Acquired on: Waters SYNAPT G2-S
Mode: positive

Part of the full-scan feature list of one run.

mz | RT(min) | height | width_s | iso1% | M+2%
303.107 | 10.93 | 3.2e2 | 56 | - | -
572.835 | 10.93 | 2.8e2 | 76 | - | -
367.150 | 11.01 | 8.4e2 | 20 | - | -
178.133 | 11.01 | 4.9e2 | 96 | - | -
347.131 | 11.01 | 3.8e2 | 48 | - | -
172.153 | 11.01 | 3.8e2 | 64 | - | -
380.895 | 11.01 | 2.7e2 | 28 | - | -
384.840 | 11.01 | 2.7e2 | 33 | - | -
130.159 | 11.01 | 2.5e2 | 51 | - | -
443.298 | 11.01 | 2.5e2 | 28 | - | -
556.858 | 11.01 | 1.9e2 | 48 | - | -
331.205 | 11.07 | 5.9e2 | 56 | - | -
420.882 | 11.07 | 5.4e2 | 69 | - | -
383.123 | 11.07 | 4.6e2 | 24 | - | -
167.117 | 11.07 | 4.0e2 | 140 | - | -
445.165 | 11.07 | 3.1e2 | 67 | - | -
350.261 | 11.07 | 3.1e2 | 56 | - | -
179.118 | 11.07 | 3.0e2 | 44 | - | -
120.081 | 11.07 | 2.9e2 | 56 | - | -
155.154 | 11.07 | 2.7e2 | 100 | - | -
577.242 | 11.07 | 2.7e2 | 41 | - | -
181.108 | 11.07 | 2.1e2 | 24 | - | -
125.107 | 11.15 | 1.4e3 | 228 | - | -
245.099 | 11.15 | 1.2e3 | 248 | - | -
218.107 | 11.15 | 7.3e2 | 127 | - | -
201.110 | 11.15 | 4.6e2 | 224 | - | -
151.086 | 11.15 | 3.5e2 | 148 | - | -
137.071 | 11.15 | 3.1e2 | 71 | - | -
206.127 | 11.15 | 2.9e2 | 71 | - | -
150.977 | 11.15 | 2.8e2 | 87 | - | -
370.869 | 11.15 | 2.7e2 | 24 | - | -
438.855 | 11.15 | 2.6e2 | 84 | - | -
354.894 | 11.15 | 1.9e2 | 31 | - | -
243.120 | 11.21 | 1.1e3 | 241 | - | -
614.810 | 11.21 | 3.1e2 | 52 | - | -
124.923 | 11.21 | 3.0e2 | 64 | - | -
172.112 | 11.21 | 3.0e2 | 56 | - | -
770.846 | 11.21 | 2.0e2 | 28 | - | -
178.108 | 11.21 | 1.9e2 | 35 | - | -
349.181 | 11.21 | 1.8e2 | 35 | - | -
